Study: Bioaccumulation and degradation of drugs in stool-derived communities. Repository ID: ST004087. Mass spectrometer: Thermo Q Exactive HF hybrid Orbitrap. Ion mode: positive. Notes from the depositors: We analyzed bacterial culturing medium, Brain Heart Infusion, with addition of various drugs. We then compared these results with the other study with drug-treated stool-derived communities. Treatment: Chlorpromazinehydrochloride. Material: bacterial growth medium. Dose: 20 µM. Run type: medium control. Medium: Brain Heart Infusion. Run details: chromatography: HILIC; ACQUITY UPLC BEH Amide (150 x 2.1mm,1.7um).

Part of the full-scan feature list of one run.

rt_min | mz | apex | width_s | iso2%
2.37 | 776.9075 | 5.6e5 | 2 | -
2.37 | 200.1646 | 5.1e5 | 3 | -
2.37 | 585.2533 | 5.0e5 | 2 | -
2.38 | 313.1275 | 4.6e6 | 2 | -
2.38 | 838.4458 | 3.3e6 | 2 | -
2.38 | 346.2341 | 1.8e6 | 4 | -
2.38 | 356.1585 | 1.8e6 | 2 | -
2.38 | 547.2977 | 1.2e6 | 3 | -
2.38 | 379.2075 | 7.4e5 | 2 | -
2.38 | 403.2553 | 4.5e5 | 3 | -
2.39 | 329.1821 | 4.4e6 | 2 | -
2.39 | 275.1715 | 3.5e6 | 1 | -
2.39 | 320.1637 | 2.9e6 | 3 | -
2.39 | 318.2025 | 2.3e6 | 3 | -
2.39 | 617.3297 | 1.9e6 | 2 | -
2.39 | 614.3062 | 1.8e6 | 4 | -
2.39 | 130.0866 | 1.2e6 | 3 | -
2.39 | 249.1269 | 4.0e6 | 3 | -
2.39 | 553.2988 | 3.7e6 | 2 | -
2.39 | 326.2074 | 3.5e6 | 3 | -
2.39 | 104.0709 | 1.6e6 | 3 | -
2.40 | 257.1475 | 2.7e6 | 2 | -
2.40 | 821.4393 | 2.1e6 | 2 | -
2.40 | 236.1625 | 2.1e6 | 1 | -
2.40 | 462.3039 | 4.3e6 | 2 | -
2.40 | 443.2863 | 3.2e6 | 2 | -
2.40 | 117.7260 | 2.4e6 | 3 | -
2.40 | 118.4493 | 2.0e6 | 3 | -
2.41 | 140.0682 | 2.2e6 | 3 | -
2.41 | 417.2708 | 1.2e6 | 3 | -
2.42 | 635.3397 | 4.4e6 | 4 | -
2.42 | 62.0606 | 4.0e6 | 2 | -
2.42 | 326.1477 | 3.6e6 | 3 | -
2.42 | 292.1656 | 3.1e6 | 2 | -
2.42 | 70.0657 | 2.6e6 | 2 | -
2.42 | 600.2466 | 2.3e6 | 2 | -
2.42 | 300.1917 | 1.9e6 | 2 | -
2.42 | 97.0764 | 1.9e6 | 2 | -
2.43 | 208.1809 | 4.2e6 | 2 | -
2.43 | 673.2954 | 2.3e6 | 4 | -
2.43 | 224.1394 | 2.1e6 | 2 | -
2.43 | 243.1087 | 1.8e6 | 2 | -
2.43 | 284.1970 | 1.5e6 | 1 | -
2.43 | 876.4010 | 1.5e6 | 2 | -
2.43 | 806.3937 | 1.2e6 | 2 | -
2.43 | 64.0381 | 1.0e6 | 2 | -
2.43 | 352.1868 | 8.6e5 | 4 | -
2.43 | 419.7263 | 8.5e5 | 2 | -
2.44 | 747.3381 | 3.0e6 | 2 | -
2.44 | 230.1580 | 1.9e6 | 2 | -
2.44 | 518.2647 | 1.7e6 | 2 | -
2.44 | 389.2396 | 1.5e6 | 2 | -
2.44 | 814.4564 | 1.2e6 | 2 | -
2.44 | 429.2707 | 1.1e6 | 4 | -
2.44 | 610.3557 | 8.0e5 | 2 | -
2.44 | 378.2142 | 7.5e5 | 1 | -
2.44 | 380.1931 | 5.4e5 | 5 | -
2.45 | 279.1340 | 4.7e6 | 4 | -
2.45 | 102.0552 | 4.4e6 | 3 | -
2.45 | 276.1344 | 2.4e6 | 2 | -
2.45 | 242.1135 | 2.3e6 | 2 | -
2.45 | 796.3642 | 2.1e6 | 2 | -
2.45 | 146.0812 | 2.0e6 | 2 | -
2.45 | 417.2134 | 1.8e6 | 3 | -
2.45 | 553.3348 | 1.8e6 | 4 | -
2.45 | 450.2451 | 1.6e6 | 2 | -
2.45 | 141.0819 | 1.5e6 | 2 | -
2.45 | 87.0267 | 1.5e6 | 3 | -
2.45 | 254.1612 | 1.4e6 | 3 | -
2.45 | 554.3331 | 1.4e6 | 2 | -
2.45 | 373.2446 | 1.2e6 | 3 | -
2.45 | 61.0113 | 1.2e6 | 2 | -
2.45 | 145.0973 | 1.1e6 | 2 | -
2.45 | 157.1022 | 9.0e5 | 2 | -
2.45 | 241.1548 | 8.6e5 | 2 | -
2.45 | 357.1770 | 8.4e5 | 4 | -
2.45 | 112.1033 | 7.1e5 | 2 | -
2.45 | 231.1704 | 7.0e5 | 5 | -
2.45 | 415.2551 | 6.9e5 | 4 | -
2.45 | 382.2451 | 6.6e5 | 2 | -
2.45 | 403.2555 | 4.8e5 | 3 | -
2.45 | 205.0970 | 4.6e5 | 2 | -
2.45 | 657.2466 | 4.3e5 | 3 | -
2.45 | 297.1557 | 4.1e5 | 3 | -
2.45 | 675.4186 | 3.5e5 | 2 | -
2.45 | 195.1606 | 3.3e6 | 2 | -
2.45 | 306.1475 | 1.4e6 | 2 | -
2.45 | 221.0921 | 1.3e6 | 2 | -
2.45 | 126.1027 | 1.1e6 | 2 | -
2.45 | 217.1184 | 9.9e5 | 3 | -
2.45 | 391.2079 | 5.9e5 | 3 | -
2.45 | 166.0532 | 5.6e5 | 2 | -
2.45 | 769.4822 | 4.7e5 | 2 | -
2.45 | 295.1766 | 4.1e5 | 3 | -
2.45 | 456.2820 | 3.8e5 | 3 | -
2.46 | 157.0973 | 1.2e6 | 3 | -
2.46 | 155.0816 | 1.0e6 | 3 | -
2.46 | 148.0427 | 7.3e5 | 3 | -
2.46 | 444.2820 | 5.7e5 | 2 | -
2.46 | 375.2129 | 4.8e5 | 1 | -
2.46 | 377.1914 | 4.8e5 | 2 | -
2.46 | 368.2295 | 4.0e5 | 3 | -
2.47 | 72.4882 | 2.3e6 | 3 | -
2.47 | 74.0969 | 1.6e6 | 19 | -
2.47 | 274.1763 | 1.3e6 | 3 | -
2.47 | 72.4895 | 1.2e6 | 3 | -
2.47 | 163.0980 | 1.0e6 | 2 | -
2.47 | 263.1715 | 8.1e5 | 2 | -
2.47 | 72.5997 | 6.7e5 | 2 | -
2.47 | 326.7054 | 6.5e5 | 2 | -
2.47 | 163.1023 | 6.4e5 | 2 | -
2.47 | 254.1137 | 4.9e5 | 3 | -
2.47 | 84.2664 | 3.9e5 | 2 | -
2.47 | 130.0500 | 3.6e5 | 3 | -
2.47 | 289.1177 | 3.6e5 | 2 | -
2.47 | 378.2025 | 3.9e6 | 3 | -
2.47 | 411.2603 | 3.6e6 | 4 | -
2.47 | 130.0863 | 2.2e6 | 2 | -
2.47 | 472.2767 | 2.0e6 | 2 | -
2.47 | 330.2026 | 2.0e6 | 3 | -
2.47 | 86.0605 | 1.6e6 | 3 | -
2.47 | 270.1562 | 1.5e6 | 5 | -
2.47 | 357.2133 | 1.5e6 | 3 | -
2.47 | 449.2396 | 1.3e6 | 3 | -
2.47 | 84.0812 | 1.2e6 | 6 | -
2.47 | 103.0869 | 1.2e6 | 2 | -
2.47 | 289.1396 | 1.1e6 | 3 | -
2.47 | 698.4086 | 1.1e6 | 3 | -
2.47 | 470.2976 | 1.0e6 | 4 | -
2.47 | 359.2290 | 7.7e5 | 3 | -
2.47 | 201.1236 | 6.3e5 | 3 | -
2.47 | 218.1025 | 6.3e5 | 3 | -
2.47 | 447.2271 | 6.2e5 | 3 | -
2.47 | 302.2075 | 6.0e5 | 4 | -
2.47 | 229.1185 | 5.8e5 | 3 | -
2.47 | 244.1294 | 4.4e5 | 2 | -
2.47 | 350.1730 | 3.9e5 | 3 | -
2.47 | 440.2504 | 3.5e5 | 2 | -
2.48 | 330.0600 | 4.4e6 | 2 | -
2.48 | 286.1762 | 3.9e6 | 3 | -
2.48 | 659.3402 | 3.7e6 | 2 | 9
2.48 | 181.0972 | 2.7e6 | 3 | -
2.48 | 780.3908 | 2.4e6 | 2 | -
2.48 | 245.1498 | 1.7e6 | 2 | -
2.48 | 546.2928 | 1.7e6 | 2 | -
2.48 | 245.1246 | 1.6e6 | 2 | -
2.48 | 187.1078 | 1.6e6 | 3 | -
2.48 | 262.1188 | 1.2e6 | 2 | -
2.48 | 367.1502 | 9.3e5 | 2 | -
2.48 | 158.0813 | 8.8e5 | 3 | -
2.48 | 365.1923 | 8.6e5 | 3 | -
2.48 | 620.2727 | 6.4e5 | 2 | -
2.48 | 147.0896 | 5.1e5 | 2 | -
2.48 | 74.9307 | 5.1e5 | 2 | -
2.48 | 226.0824 | 4.6e5 | 3 | -
2.48 | 176.0919 | 4.4e5 | 2 | -
2.48 | 385.2083 | 4.3e5 | 3 | -
2.48 | 720.3909 | 3.7e5 | 2 | -
2.48 | 506.2979 | 3.5e5 | 3 | -
2.48 | 484.2409 | 3.4e5 | 2 | -
2.48 | 270.1815 | 3.3e5 | 2 | -
2.49 | 686.3989 | 3.3e6 | 3 | 7
2.49 | 245.1609 | 2.0e6 | 2 | -
2.49 | 681.3223 | 1.3e6 | 4 | -
2.49 | 141.0659 | 1.2e6 | 2 | -
2.49 | 122.0636 | 1.1e6 | 2 | -
2.49 | 224.1758 | 1.0e6 | 2 | -
2.49 | 354.2002 | 8.3e5 | 4 | -
2.49 | 310.1742 | 7.3e5 | 2 | -
2.49 | 311.1217 | 6.7e5 | 1 | -
2.49 | 156.0769 | 6.7e5 | 2 | -
2.49 | 446.2612 | 5.4e5 | 2 | -
2.49 | 105.0372 | 5.1e5 | 4 | -
2.49 | 74.0605 | 4.6e5 | 11 | -
2.49 | 316.1505 | 4.4e5 | 4 | -
2.49 | 588.3037 | 3.9e5 | 2 | -
2.49 | 225.1212 | 3.4e6 | 3 | -
2.49 | 551.3000 | 2.1e6 | 2 | -
2.49 | 708.3811 | 1.4e6 | 2 | -
2.49 | 573.2818 | 1.3e6 | 2 | -
2.49 | 222.1214 | 1.1e6 | 2 | -
2.49 | 328.1394 | 1.1e6 | 4 | -
2.49 | 89.0714 | 1.0e6 | 3 | -
2.49 | 181.0584 | 8.7e5 | 2 | -
2.49 | 562.2909 | 8.6e5 | 2 | -
2.49 | 183.1130 | 7.2e5 | 2 | -
2.49 | 134.1127 | 6.2e5 | 2 | -
2.49 | 194.0224 | 5.3e5 | 2 | -
2.50 | 247.1031 | 2.3e6 | 4 | -
2.50 | 243.1341 | 2.0e6 | 4 | -
2.50 | 315.0904 | 1.4e6 | 4 | -
2.50 | 730.3623 | 1.3e6 | 2 | -
2.50 | 525.2670 | 1.3e6 | 4 | -
2.50 | 607.2757 | 1.2e6 | 2 | -
2.50 | 259.1032 | 8.8e5 | 3 | -
2.50 | 798.3508 | 4.3e5 | 2 | -
2.50 | 455.2256 | 3.6e5 | 2 | -
2.50 | 451.0658 | 3.3e5 | 3 | -
2.51 | 124.0871 | 1.3e6 | 4 | -
2.51 | 383.0779 | 8.0e5 | 3 | -
2.51 | 245.0898 | 8.0e5 | 2 | -
2.51 | 641.2701 | 7.3e5 | 2 | -
2.51 | 201.0871 | 7.0e5 | 2 | -
2.51 | 327.0907 | 6.4e5 | 2 | -
2.51 | 675.2635 | 4.8e5 | 2 | -
2.51 | 335.0593 | 4.5e5 | 2 | -
2.51 | 709.2567 | 3.6e5 | 2 | -
2.51 | 300.9884 | 3.6e5 | 3 | -
2.51 | 245.0510 | 3.5e6 | 2 | -
2.51 | 313.0384 | 2.4e6 | 2 | -
2.51 | 381.0260 | 1.7e6 | 2 | -
2.51 | 136.0758 | 1.2e6 | 3 | -
2.51 | 165.0547 | 1.1e6 | 2 | -
2.51 | 267.0718 | 8.9e5 | 2 | -
2.51 | 165.0136 | 6.6e5 | 3 | -
2.51 | 215.1269 | 6.1e5 | 2 | -
2.51 | 449.0136 | 5.9e5 | 2 | -
2.51 | 770.8510 | 5.5e5 | 3 | -
2.51 | 773.9360 | 4.6e5 | 2 | -
2.51 | 123.0442 | 4.6e5 | 3 | -
2.52 | 498.9016 | 4.2e6 | 3 | -
2.52 | 362.0201 | 4.0e6 | 2 | -
2.52 | 185.1149 | 3.2e6 | 4 | -
2.52 | 501.9876 | 3.1e6 | 2 | -
2.52 | 294.0326 | 2.7e6 | 2 | -
2.52 | 566.8890 | 2.5e6 | 3 | -
2.52 | 236.0716 | 1.9e6 | 4 | -
2.52 | 569.9751 | 1.7e6 | 2 | -
2.52 | 176.0659 | 1.5e6 | 3 | -
2.52 | 634.8764 | 1.4e6 | 3 | -
2.52 | 547.2491 | 1.3e6 | 3 | -
2.52 | 702.8640 | 1.2e6 | 3 | -
2.52 | 637.9625 | 1.2e6 | 2 | -
2.52 | 350.1214 | 1.1e6 | 3 | -
2.52 | 430.0076 | 1.1e6 | 2 | -
2.52 | 170.1004 | 9.1e5 | 2 | -
2.52 | 119.0835 | 8.4e5 | 3 | -
2.52 | 705.9498 | 8.0e5 | 2 | -
2.52 | 132.0034 | 7.9e5 | 2 | -
2.52 | 569.2313 | 6.9e5 | 2 | -
2.52 | 573.0618 | 6.7e5 | 2 | -
2.52 | 301.1102 | 6.3e5 | 2 | -
2.52 | 703.3044 | 6.1e5 | 3 | -
2.52 | 105.0426 | 5.4e5 | 5 | -
2.52 | 497.9948 | 5.0e5 | 2 | -
2.52 | 838.8375 | 4.9e5 | 3 | -
2.52 | 682.3256 | 4.8e5 | 4 | -
2.52 | 236.1120 | 4.8e5 | 3 | -
2.52 | 369.0988 | 4.6e5 | 2 | -
2.52 | 505.0737 | 4.6e5 | 2 | -
2.52 | 304.0592 | 4.5e5 | 2 | -
2.52 | 312.0409 | 4.1e5 | 2 | -
2.52 | 577.2267 | 3.7e5 | 5 | -
2.52 | 517.0016 | 3.6e5 | 2 | -
2.52 | 372.1028 | 3.4e5 | 2 | -
2.52 | 641.0480 | 3.3e5 | 2 | -
2.52 | 841.9235 | 3.3e5 | 2 | -
2.53 | 437.0860 | 7.4e5 | 2 | -
2.53 | 101.0035 | 6.0e5 | 4 | -
2.53 | 203.0769 | 4.8e5 | 2 | -
2.53 | 218.1518 | 4.7e5 | 4 | -
2.53 | 274.0274 | 4.6e5 | 2 | -
2.53 | 163.0474 | 3.6e5 | 2 | -
2.53 | 126.1366 | 3.0e6 | 3 | -
2.53 | 206.0401 | 8.2e5 | 2 | -
2.53 | 80.1315 | 6.7e5 | 3 | -
2.53 | 413.0884 | 4.3e5 | 2 | -
2.53 | 343.0492 | 4.0e5 | 5 | -
2.54 | 146.1176 | 4.4e6 | 4 | -
2.54 | 433.2423 | 1.9e6 | 5 | -
2.54 | 369.0624 | 1.8e6 | 2 | -
2.54 | 521.1595 | 1.5e6 | 2 | -
2.54 | 376.1869 | 1.1e6 | 4 | -
2.54 | 345.1010 | 8.5e5 | 3 | -
2.54 | 437.0496 | 8.0e5 | 2 | -
2.54 | 589.1471 | 6.0e5 | 2 | -
2.54 | 340.1845 | 5.9e5 | 4 | -
2.54 | 338.1187 | 5.3e5 | 2 | -
2.54 | 449.0498 | 5.3e5 | 2 | -
2.54 | 331.0854 | 5.0e5 | 3 | -
2.54 | 541.1678 | 4.3e5 | 3 | -
2.54 | 419.9844 | 3.9e5 | 2 | -
2.54 | 517.0368 | 3.3e5 | 2 | -
2.55 | 228.0219 | 3.4e6 | 2 | -
2.55 | 301.0748 | 2.9e6 | 2 | -
2.55 | 377.9761 | 2.7e6 | 2 | -
2.55 | 475.2226 | 2.7e6 | 3 | -
2.55 | 296.0094 | 2.5e6 | 2 | -
2.55 | 445.9635 | 2.0e6 | 3 | -
2.55 | 499.1776 | 1.9e6 | 3 | -
2.55 | 180.0743 | 1.6e6 | 3 | -
2.55 | 497.2045 | 1.6e6 | 3 | -
2.55 | 216.0220 | 1.5e6 | 2 | -
2.55 | 277.1136 | 1.4e6 | 3 | -
2.55 | 296.1583 | 9.0e5 | 4 | -
2.55 | 513.9510 | 8.6e5 | 3 | -
2.55 | 313.0746 | 8.4e5 | 3 | -
2.55 | 363.9970 | 8.2e5 | 2 | -
2.55 | 263.0979 | 7.9e5 | 3 | -
2.55 | 215.0403 | 6.9e5 | 2 | -
2.55 | 330.1401 | 6.7e5 | 3 | -
2.55 | 491.2499 | 6.7e5 | 4 | -
2.55 | 381.0622 | 6.6e5 | 2 | -
2.55 | 326.1693 | 6.4e5 | 6 | -
2.55 | 243.0775 | 6.3e5 | 3 | -
2.55 | 519.1862 | 6.1e5 | 3 | -
2.55 | 402.2347 | 5.9e5 | 7 | -
2.55 | 275.0614 | 5.8e5 | 3 | -
2.55 | 284.0095 | 5.8e5 | 2 | -
2.55 | 398.1272 | 5.6e5 | 3 | -
2.55 | 467.1750 | 5.5e5 | 4 | -
2.55 | 431.9844 | 5.2e5 | 2 | -
2.55 | 424.2165 | 5.2e5 | 2 | -
2.55 | 581.9382 | 5.1e5 | 2 | -
2.55 | 373.1591 | 5.1e5 | 4 | -
2.55 | 513.2322 | 4.9e5 | 3 | -
2.55 | 351.9974 | 4.4e5 | 2 | -
2.55 | 356.1797 | 4.2e5 | 5 | -
2.55 | 402.1243 | 4.2e5 | 2 | -
2.55 | 370.1413 | 3.8e5 | 4 | -
2.55 | 304.1244 | 3.7e5 | 3 | -
2.55 | 265.0595 | 3.5e5 | 2 | -
2.55 | 252.0957 | 3.5e5 | 3 | -
2.55 | 452.0997 | 3.4e5 | 3 | -
2.55 | 148.0346 | 3.4e6 | 3 | -
2.55 | 221.0956 | 1.9e6 | 4 | -
2.55 | 279.1340 | 1.3e6 | 4 | -
2.55 | 272.1605 | 1.1e6 | 3 | -
2.55 | 318.2022 | 1.0e6 | 3 | -
2.55 | 274.1762 | 9.7e5 | 4 | -
2.55 | 316.1869 | 9.5e5 | 7 | -
2.55 | 399.2352 | 8.9e5 | 3 | -
2.55 | 209.0922 | 8.7e5 | 4 | -
2.55 | 380.1430 | 8.6e5 | 3 | -
2.55 | 372.1767 | 8.4e5 | 3 | -
2.55 | 249.0847 | 8.2e5 | 4 | -
2.55 | 294.1431 | 7.2e5 | 2 | -
2.55 | 173.0922 | 6.6e5 | 3 | -
2.55 | 382.1952 | 6.5e5 | 3 | -
2.55 | 105.0679 | 6.0e5 | 3 | -
2.55 | 555.2454 | 5.8e5 | 6 | -
2.55 | 461.0129 | 5.7e5 | 2 | -
2.55 | 552.2154 | 5.6e5 | 2 | -
2.55 | 338.1691 | 5.4e5 | 4 | -
2.55 | 394.1585 | 5.4e5 | 4 | -
2.55 | 379.0465 | 5.4e5 | 2 | -
2.55 | 143.1180 | 5.2e5 | 4 | -
2.55 | 648.2636 | 4.3e5 | 2 | -
2.55 | 290.1088 | 4.1e5 | 4 | -
2.55 | 358.1973 | 4.1e5 | 6 | -
2.55 | 280.0906 | 3.5e5 | 2 | -
2.56 | 311.0591 | 1.9e6 | 2 | -
2.56 | 530.2336 | 1.7e6 | 3 | -
2.56 | 255.1317 | 1.2e6 | 6 | -
2.56 | 626.2794 | 1.2e6 | 3 | -
2.56 | 271.0401 | 8.6e5 | 3 | -
2.56 | 393.0256 | 8.5e5 | 2 | -
2.56 | 593.2540 | 6.6e5 | 3 | -
2.56 | 299.0591 | 6.4e5 | 2 | -
2.56 | 318.1485 | 5.4e5 | 2 | -
2.56 | 536.2694 | 4.6e5 | 3 | -
2.56 | 384.1123 | 4.4e5 | 5 | -
2.56 | 300.1920 | 4.1e5 | 2 | -
2.57 | 184.0944 | 3.2e6 | 3 | -
2.57 | 325.0384 | 2.6e6 | 2 | -
2.57 | 247.0802 | 2.4e6 | 4 | -
2.57 | 225.0346 | 1.5e6 | 3 | -
2.57 | 358.1609 | 1.4e6 | 3 | -
2.57 | 571.2726 | 9.3e5 | 3 | -
2.57 | 68.0500 | 7.6e5 | 3 | -
2.57 | 153.0660 | 7.5e5 | 4 | -
2.57 | 186.0873 | 7.3e5 | 4 | -
2.57 | 126.0221 | 7.0e5 | 2 | -
2.57 | 523.2011 | 6.5e5 | 2 | -
2.57 | 259.1596 | 6.4e5 | 4 | -
2.57 | 289.0771 | 6.3e5 | 2 | -
2.57 | 212.0918 | 4.0e5 | 4 | -
2.57 | 348.1595 | 3.9e5 | 4 | -
2.57 | 375.1873 | 3.5e5 | 3 | -
2.57 | 604.2976 | 4.1e6 | 3 | 7
2.57 | 354.0773 | 3.4e6 | 2 | -
2.57 | 69.0340 | 3.3e6 | 3 | -
2.57 | 205.0684 | 2.4e6 | 2 | -
2.57 | 303.0564 | 2.0e6 | 2 | -
2.57 | 101.0600 | 1.9e6 | 3 | -
2.57 | 227.1027 | 1.9e6 | 3 | -
2.57 | 100.0760 | 1.8e6 | 4 | -
2.57 | 199.1077 | 1.7e6 | 3 | -
2.57 | 167.0816 | 1.7e6 | 3 | -
2.57 | 117.0680 | 1.3e6 | 3 | -
2.57 | 501.2193 | 1.2e6 | 3 | -
2.57 | 360.2130 | 1.2e6 | 3 | -
2.57 | 514.2874 | 8.0e5 | 3 | -
2.57 | 231.0976 | 7.1e5 | 3 | -
2.57 | 445.1928 | 7.1e5 | 4 | -
2.57 | 518.2456 | 6.5e5 | 3 | -
2.57 | 326.1825 | 5.4e5 | 4 | -
2.57 | 80.0499 | 5.1e5 | 4 | -
2.57 | 244.0929 | 4.8e5 | 4 | -
2.57 | 328.1503 | 4.6e5 | 2 | -
